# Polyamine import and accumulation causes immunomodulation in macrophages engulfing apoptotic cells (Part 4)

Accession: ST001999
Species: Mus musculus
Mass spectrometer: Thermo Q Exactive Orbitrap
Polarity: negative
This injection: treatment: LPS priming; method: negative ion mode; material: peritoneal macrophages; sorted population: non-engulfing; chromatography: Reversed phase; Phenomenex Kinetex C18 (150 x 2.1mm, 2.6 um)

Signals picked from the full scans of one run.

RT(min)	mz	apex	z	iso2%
3.75	126.066	2.7e4	-	-
3.75	275.054	2.5e4	-	-
3.75	218.104	2.4e4	-	-
3.75	129.044	2.3e4	-	-
3.75	176.883	2.0e4	-	-
3.76	102.955	1.6e5	-	-
3.76	79.029	1.3e5	-	-
3.76	844.607	7.5e4	1	-
3.76	208.934	6.5e4	-	-
3.76	134.046	6.1e4	-	-
3.76	104.952	5.9e4	-	-
3.76	788.545	5.8e4	1	-
3.76	130.956	5.7e4	-	-
3.76	846.620	3.5e4	-	-
3.76	184.915	3.0e4	-	-
3.76	365.218	2.6e4	-	-
3.76	830.591	2.2e4	-	-
3.76	154.941	2.1e4	-	-
3.77	144.922	1.6e5	-	-
3.77	159.938	1.5e5	-	-
3.77	188.971	1.4e5	-	-
3.77	239.970	1.2e5	-	-
3.77	100.932	1.2e5	-	-
3.77	144.040	1.1e5	-	-
3.77	122.071	1.1e5	-	-
3.77	182.954	9.8e4	-	-
3.77	187.009	9.3e4	-	-
3.77	174.933	6.6e4	-	-
3.77	156.943	6.1e4	-	-
3.77	198.931	3.7e4	-	-
3.77	130.930	1.7e5	-	-
3.77	236.879	1.6e5	-	-
3.77	171.957	1.5e5	-	-
3.77	167.876	1.5e5	-	-
3.77	227.793	1.4e5	-	-
3.77	146.907	1.3e5	-	-
3.77	103.955	1.2e5	-	-
3.77	192.958	9.3e4	-	-
3.77	220.959	9.0e4	-	-
3.77	149.993	9.0e4	-	-
3.77	105.953	8.5e4	-	-
3.77	89.939	7.9e4	-	-
3.77	173.955	7.1e4	-	-
3.77	138.859	5.7e4	-	-
3.77	210.930	5.4e4	-	-
3.77	222.955	5.3e4	-	-
3.77	142.974	5.0e4	-	-
3.77	110.999	5.0e4	-	-
3.77	148.905	5.0e4	-	-
3.77	220.995	4.9e4	-	-
3.77	125.893	3.6e4	-	-
3.77	343.994	3.5e4	-	-
3.77	91.938	3.4e4	-	-
3.77	153.991	2.9e4	-	-
3.78	206.959	1.2e5	-	-
3.78	119.923	9.6e4	-	-
3.78	208.957	6.0e4	-	-
3.78	242.176	5.7e4	-	-
3.78	112.936	3.2e4	-	-
3.78	174.953	1.6e5	-	-
3.78	180.940	1.3e5	-	-
3.78	149.904	9.5e4	-	-
3.78	320.880	9.0e4	-	-
3.78	156.996	8.9e4	-	-
3.78	279.870	6.5e4	-	-
3.78	115.932	6.2e4	-	-
3.78	151.902	5.8e4	-	-
3.78	280.866	5.4e4	-	-
3.78	124.965	4.2e4	-	-
3.78	238.891	3.9e4	-	-
3.78	554.345	3.8e4	-	-
3.78	346.055	3.3e4	-	-
3.78	142.978	2.4e4	-	-
3.78	129.018	2.2e4	-	-
3.78	117.929	2.1e4	-	-
3.79	277.874	1.6e5	-	-
3.79	240.907	1.3e5	-	-
3.79	164.888	8.2e4	-	-
3.79	354.851	7.9e4	-	-
3.79	356.847	7.7e4	-	-
3.79	294.895	6.1e4	-	-
3.79	239.911	5.0e4	-	-
3.79	177.948	2.4e4	-	-
3.79	142.980	2.1e4	-	-
3.80	292.899	1.4e5	-	-
3.80	290.903	1.3e5	-	-
3.80	103.002	7.1e4	-	-
3.80	161.888	4.4e4	-	-
3.80	163.889	3.0e4	-	-
3.80	166.890	2.8e4	-	-
3.80	376.855	2.7e4	-	-
3.80	144.976	2.2e4	-	-
3.80	206.905	2.2e4	-	-
3.80	179.943	2.0e4	-	-
3.80	293.899	1.9e4	-	-
3.80	199.896	7.0e4	-	-
3.80	238.870	6.9e4	-	-
3.80	201.903	5.4e4	-	-
3.80	202.902	4.5e4	-	-
3.80	156.000	4.4e4	-	-
